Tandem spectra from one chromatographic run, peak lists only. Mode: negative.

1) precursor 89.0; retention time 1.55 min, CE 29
87.9 142
88.8 999

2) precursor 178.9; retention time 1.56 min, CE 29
86.7 35
88.8 82
118.8 99
131.0 33
133.0 51
134.8 999
142.9 197
160.7 295
179.0 43

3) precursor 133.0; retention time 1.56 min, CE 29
132.9 999

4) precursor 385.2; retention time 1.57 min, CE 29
223.0 999

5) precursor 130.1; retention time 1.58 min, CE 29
84.8 15
110.8 8
112.9 12
129.9 999

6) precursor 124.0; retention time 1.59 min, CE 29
61.7 999
79.6 721
123.8 181

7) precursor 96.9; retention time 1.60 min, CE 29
52.8 25
96.7 999

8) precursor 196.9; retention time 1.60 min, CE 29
61.7 999

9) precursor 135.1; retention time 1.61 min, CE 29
90.9 13
134.9 999

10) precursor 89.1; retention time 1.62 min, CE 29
70.9 1
88.8 999

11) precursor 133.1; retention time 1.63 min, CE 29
114.9 15
132.9 999

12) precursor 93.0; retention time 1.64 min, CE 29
91.9 301
92.7 999

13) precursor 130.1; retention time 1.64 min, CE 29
84.8 13
110.9 8
112.9 14
129.9 999

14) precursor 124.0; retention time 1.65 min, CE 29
61.7 999
79.6 770
104.8 40
123.7 126

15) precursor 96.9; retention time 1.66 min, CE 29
52.8 28
96.8 999

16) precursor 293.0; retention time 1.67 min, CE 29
88.9 35
100.8 61
112.9 62
118.9 34
131.0 999
132.0 46
142.8 32
173.0 82

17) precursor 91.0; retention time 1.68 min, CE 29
89.1 6
90.7 999

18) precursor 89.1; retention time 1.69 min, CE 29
87.8 117
88.7 999

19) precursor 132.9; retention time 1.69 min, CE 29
115.0 15
132.9 999

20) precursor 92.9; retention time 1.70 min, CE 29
73.0 8
73.9 5
89.9 4
92.8 999

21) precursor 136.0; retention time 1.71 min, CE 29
90.8 56
106.0 8
117.0 10
135.8 999

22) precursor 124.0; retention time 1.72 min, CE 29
61.7 999
79.1 154
79.7 626
104.8 36
123.9 126

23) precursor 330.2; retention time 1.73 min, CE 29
312.0 999
313.1 140

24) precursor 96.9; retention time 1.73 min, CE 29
52.7 29
96.6 999

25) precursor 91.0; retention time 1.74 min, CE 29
90.0 256
90.7 999

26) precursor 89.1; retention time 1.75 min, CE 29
87.9 142
88.8 999

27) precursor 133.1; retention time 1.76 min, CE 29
114.9 12
132.9 999

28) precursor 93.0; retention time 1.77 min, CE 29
58.9 7
92.9 999

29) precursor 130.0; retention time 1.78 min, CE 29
72.9 4
73.9 1
83.0 5
84.8 20
98.9 2
102.9 1
111.0 9
111.9 3
113.0 10
129.8 999

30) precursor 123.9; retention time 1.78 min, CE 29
61.7 999
79.6 829
105.0 34
123.8 142

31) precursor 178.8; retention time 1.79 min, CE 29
86.8 47
88.8 141
106.7 42
112.8 42
116.7 31
118.8 140
130.8 72
133.1 50
134.1 181
134.8 999
142.7 266
149.0 39
149.9 36
158.9 30
159.8 33
160.9 579
179.1 59

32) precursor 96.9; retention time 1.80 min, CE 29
52.6 32
96.7 999

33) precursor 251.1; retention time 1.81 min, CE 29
100.8 85
112.9 58
142.9 45
158.9 34
160.8 999

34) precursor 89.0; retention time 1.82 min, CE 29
70.1 1
86.0 1
88.7 999

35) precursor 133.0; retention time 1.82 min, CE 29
114.9 14
132.9 999

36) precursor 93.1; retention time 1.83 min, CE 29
91.8 180
92.9 999

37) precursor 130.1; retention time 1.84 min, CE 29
84.8 17
112.9 8
129.9 999

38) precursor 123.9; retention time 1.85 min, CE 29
61.7 999
79.6 744
104.8 40
123.8 146

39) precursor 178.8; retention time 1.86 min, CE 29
86.7 34
88.8 188
112.8 53
116.8 34
118.8 103
132.9 141
134.1 98
134.7 999
142.8 238
148.8 69
158.9 47
160.9 592
179.0 54

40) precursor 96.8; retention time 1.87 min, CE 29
52.7 25
96.7 999

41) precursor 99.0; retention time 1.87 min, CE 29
54.7 49
98.7 999

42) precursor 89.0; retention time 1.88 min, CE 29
74.8 11
88.8 999

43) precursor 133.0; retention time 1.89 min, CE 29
131.9 22
133.0 999

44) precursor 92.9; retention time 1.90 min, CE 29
61.0 2
91.1 18
92.8 999

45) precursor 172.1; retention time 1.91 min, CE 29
72.9 28
152.9 446
153.9 902
172.1 999

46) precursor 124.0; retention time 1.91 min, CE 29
61.7 999
79.6 772
123.8 152

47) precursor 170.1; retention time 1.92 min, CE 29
71.7 46
151.9 743
152.9 999
153.9 67
170.1 441

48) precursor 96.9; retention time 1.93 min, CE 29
52.7 24
96.8 999

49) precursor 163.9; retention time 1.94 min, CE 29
146.9 476
163.9 999

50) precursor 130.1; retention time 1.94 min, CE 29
82.9 2
85.9 4
86.9 1
97.0 1
100.9 1
110.9 4
112.1 3
112.9 4
113.9 1
129.8 999

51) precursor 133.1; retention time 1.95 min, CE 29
100.9 1
104.9 1
114.9 7
116.1 1
119.0 1
132.8 999

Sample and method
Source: Nicotiana tabacum
Sample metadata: method: LC-MS negative ion mode, Thermo LTQ; strain: White Burley; material: leaf
Study: M-CMV infected Nicotiana tabacum
